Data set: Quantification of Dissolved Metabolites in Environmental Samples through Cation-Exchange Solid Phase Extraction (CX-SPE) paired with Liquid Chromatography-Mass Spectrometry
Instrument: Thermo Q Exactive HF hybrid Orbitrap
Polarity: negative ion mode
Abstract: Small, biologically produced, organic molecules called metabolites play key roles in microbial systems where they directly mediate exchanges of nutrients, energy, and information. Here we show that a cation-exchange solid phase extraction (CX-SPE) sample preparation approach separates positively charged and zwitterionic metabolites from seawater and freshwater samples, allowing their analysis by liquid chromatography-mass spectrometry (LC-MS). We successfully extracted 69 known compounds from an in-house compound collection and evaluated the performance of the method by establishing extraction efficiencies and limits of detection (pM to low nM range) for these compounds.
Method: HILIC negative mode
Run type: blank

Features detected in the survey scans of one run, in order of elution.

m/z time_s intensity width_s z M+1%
255.100 1275 7.9e4 17 - -
109.941 1275 7.8e4 39 - -
147.056 1275 7.8e4 21 - -
241.085 1275 7.6e4 17 - -
115.029 1275 7.4e4 25 - -
169.051 1275 7.3e4 23 - -
211.074 1275 7.1e4 9 - -
190.062 1275 7.0e4 22 - -
93.045 1275 6.2e4 23 - -
244.084 1275 5.9e4 10 - -
187.098 1275 5.1e4 25 - -
215.057 1275 4.9e4 23 - -
221.068 1275 4.8e4 22 - -
129.045 1275 4.8e4 18 - -
231.089 1275 4.8e4 23 - -
61.036 1275 4.8e4 12 - -
153.066 1275 4.5e4 65 - -
227.069 1275 4.2e4 18 - -
165.066 1275 4.0e4 9 - -
229.073 1275 3.9e4 24 - -
235.084 1275 3.9e4 19 - -
253.085 1275 3.9e4 13 - -
170.072 1275 3.8e4 11 - -
257.116 1275 3.8e4 18 - -
195.067 1275 3.8e4 8 - -
282.111 1275 3.5e4 17 - -
137.940 1276 2.4e5 78 - -
400.869 1276 2.1e5 116 - -
90.970 1276 2.1e5 184 - -
141.000 1276 1.3e5 13 - -
243.100 1276 7.6e4 7 - -
61.017 1276 6.7e4 17 - -
61.027 1276 6.7e4 16 - -
170.046 1276 5.6e4 18 - -
215.094 1276 5.2e4 20 - -
230.068 1276 5.1e4 19 - -
178.073 1276 5.0e4 21 - -
178.933 1276 4.5e4 113 - -
195.052 1276 4.4e4 21 - -
267.100 1276 4.2e4 25 - -
210.932 1276 4.0e4 38 - -
181.052 1276 3.8e4 20 - -
192.089 1276 3.8e4 17 - -
184.937 1276 3.5e4 11 - -
172.970 1277 4.2e4 59 - -
111.936 1277 3.9e4 28 - -
96.056 1278 1.9e5 185 - -
94.029 1278 1.9e5 100 - -
201.078 1278 1.8e5 21 - -
178.062 1278 1.6e5 22 - -
193.073 1278 1.6e5 21 - -
184.062 1278 1.5e5 52 - -
179.057 1278 1.5e5 76 - -
98.035 1278 1.3e5 78 - -
164.082 1278 1.3e5 21 - -
119.060 1278 1.3e5 37 - -
165.077 1278 1.2e5 53 - -
177.041 1278 1.2e5 8 - -
191.093 1278 1.2e5 21 - -
151.062 1278 1.1e5 23 - -
146.054 1278 1.1e5 19 - -
154.061 1278 9.7e4 77 - -
176.082 1278 9.0e4 11 - -
162.078 1278 8.6e4 21 - -
149.054 1278 7.9e4 47 - -
165.041 1278 7.2e4 23 - -
94.040 1278 7.1e4 14 - -
207.088 1278 6.7e4 26 - -
237.089 1278 6.5e4 20 - -
112.051 1278 6.1e4 23 - -
93.020 1278 5.6e4 12 - -
146.046 1278 5.5e4 19 - -
242.105 1278 5.4e4 24 - -
217.084 1278 5.2e4 14 - -
96.044 1278 5.0e4 22 - -
84.044 1278 5.0e4 27 - -
157.086 1278 4.8e4 80 - -
211.063 1278 4.7e4 13 - -
69.016 1278 4.4e4 6 - -
256.927 1278 4.2e4 20 - -
131.061 1278 3.6e4 13 - -
179.093 1278 3.5e4 14 - -
138.030 1279 1.7e5 42 - -
180.077 1279 7.2e4 25 - -
61.027 1279 5.4e4 25 - -
61.002 1280 2.4e5 8 - -
143.035 1280 6.5e4 17 - -
139.062 1280 4.3e4 21 - -
160.062 1281 1.1e5 22 - -
84.027 1281 8.9e4 22 - -
212.131 1281 6.0e4 49 - -
262.908 1281 4.1e4 73 - -
100.039 1282 1.7e5 29 - -
129.030 1283 1.4e5 219 - -
223.073 1283 4.5e4 21 - -
227.154 1284 5.1e4 21 - -
92.049 1285 1.7e5 127 - -
197.083 1285 4.3e4 22 - -
119.946 1285 4.2e4 13 - -
385.866 1285 3.7e4 17 - -
129.091 1286 8.7e4 293 - -
61.036 1286 6.1e4 7 - -
61.998 1286 6.0e4 9 - -
61.004 1286 3.8e4 18 - -
212.018 1287 6.2e4 30 - -
94.992 1289 2.8e5 123 - -
61.002 1289 1.3e5 4 - -
161.083 1289 9.8e4 20 - -
226.073 1289 6.7e4 10 - -
143.071 1289 6.5e4 18 - -
164.065 1289 6.1e4 42 - -
160.070 1289 4.0e4 36 - -
149.082 1289 3.5e4 5 - -
96.969 1290 1.4e5 387 - -
133.059 1290 1.1e5 21 - -
158.072 1290 7.3e4 10 - -
229.084 1290 6.6e4 25 - -
132.867 1290 6.2e4 44 - -
157.011 1290 5.8e4 18 - -
137.054 1290 5.5e4 20 - -
108.044 1290 5.4e4 23 - -
119.035 1290 5.1e4 22 - -
134.864 1290 4.5e4 21 - -
218.105 1290 4.5e4 21 - -
181.073 1290 4.5e4 23 - -
234.100 1290 4.0e4 69 - -
176.065 1290 3.8e4 48 - -
328.880 1290 3.7e4 10 - -
170.028 1291 4.2e4 9 - -
99.008 1291 3.8e4 9 - -
